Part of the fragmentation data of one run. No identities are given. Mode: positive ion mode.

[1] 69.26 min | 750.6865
[184.0235:522];
[185.1092:167];
[364.2839:501];
[387.2782:314];
[390.3248:456];
[451.4595:738];
[453.4283:261];
[465.4932:249];
[477.5080:183];
[479.4144:327];
[561.6299:199];
[589.7180:461];
[732.7646:326];
[733.8191:1000]

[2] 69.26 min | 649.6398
[95.0843:413];
[97.0999:377];
[99.1156:250];
[109.0997:312];
[111.1153:173];
[113.1310:217];
[123.1151:186];
[127.1464:87];
[137.1307:113];
[141.1614:92];
[239.2331:397];
[257.2441:130];
[297.2740:264];
[649.6373:1000]

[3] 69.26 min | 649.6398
[141.0527:215];
[155.1088:238];
[169.1926:417];
[183.1875:477];
[197.2528:552];
[211.2350:271];
[225.2837:280];
[239.2197:451];
[253.2334:319];
[267.3012:269];
[291.3380:146];
[297.2455:961];
[375.4644:864];
[393.4619:1000]

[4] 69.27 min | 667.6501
[95.0841:403];
[97.1004:209];
[109.0997:460];
[121.0987:209];
[135.1145:185];
[149.1299:453];
[177.1616:232];
[184.0656:174];
[189.1589:194];
[222.8057:187];
[275.9854:182];
[311.2909:1000];
[312.2949:766];
[650.5099:221]

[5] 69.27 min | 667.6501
[245.2726:75];
[311.2764:150];
[312.3809:88];
[313.3136:80];
[487.5073:60];
[489.6640:65];
[517.5777:192];
[543.6055:106];
[557.6247:87];
[571.6503:74];
[585.6369:100];
[597.6387:66];
[649.7661:172];
[667.6464:1000]

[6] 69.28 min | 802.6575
[184.1036:1000];
[185.0878:90];
[482.4438:47];
[519.4530:62];
[521.3542:50];
[547.5273:196];
[603.5031:58];
[613.5667:57];
[709.3167:52];
[721.3959:45];
[747.6010:63];
[771.8859:43];
[784.6957:69];
[785.9417:212]

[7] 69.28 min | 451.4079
[95.0843:164];
[97.1000:1000];
[107.0840:31];
[109.0998:184];
[111.1154:318];
[121.0993:35];
[123.1150:41];
[125.1311:30];
[127.1100:138];
[135.1146:39];
[185.1519:33]

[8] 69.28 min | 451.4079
[97.0882:92];
[109.0411:147];
[121.0495:149];
[123.1032:111];
[134.9897:197];
[137.1463:90];
[149.1817:199];
[151.1258:84];
[163.1543:125];
[177.1454:109];
[191.1678:117];
[205.1136:150];
[289.2719:468];
[307.2886:1000]

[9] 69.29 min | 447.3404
[109.0589:151];
[132.0913:69];
[148.9778:153];
[199.0904:322];
[201.0653:151];
[255.2889:63];
[285.2604:303];
[288.8050:54];
[376.3708:246];
[429.4181:1000]

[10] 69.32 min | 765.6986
[345.1389:78];
[362.2300:119];
[422.9868:70];
[459.4102:79];
[619.5162:100];
[620.6751:493];
[641.7170:195];
[642.5956:95];
[654.7642:72];
[667.3558:93];
[681.8881:109];
[707.5079:88];
[747.7401:367];
[765.7080:1000]

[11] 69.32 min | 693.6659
[95.0845:87];
[97.1000:144];
[109.0999:82];
[111.1155:100];
[123.1147:31];
[125.1309:32];
[184.0707:1000];
[185.0746:109];
[239.2339:62];
[313.2693:120];
[339.2847:36];
[693.6647:70]

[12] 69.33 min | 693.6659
[184.0244:103];
[239.2105:39];
[313.2234:232];
[339.2163:186];
[661.4625:33];
[675.6784:1000];
[676.5633:37]

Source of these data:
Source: Homo sapiens
Instrument: LTQ Orbitrap Velos
Study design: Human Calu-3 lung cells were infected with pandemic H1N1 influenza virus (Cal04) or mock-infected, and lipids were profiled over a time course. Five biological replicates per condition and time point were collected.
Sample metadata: strain: Calu-3; treatment: pandemic H1N1 influenza virus (Cal04); method: lipidomics LC-MS/MS, positive mode, C18 column, LTQ Orbitrap Velos; time: 24 h; material: cultured lung cells, lipid extract; extract: MPLEx chloroform/methanol, organic phase (lipids)
Data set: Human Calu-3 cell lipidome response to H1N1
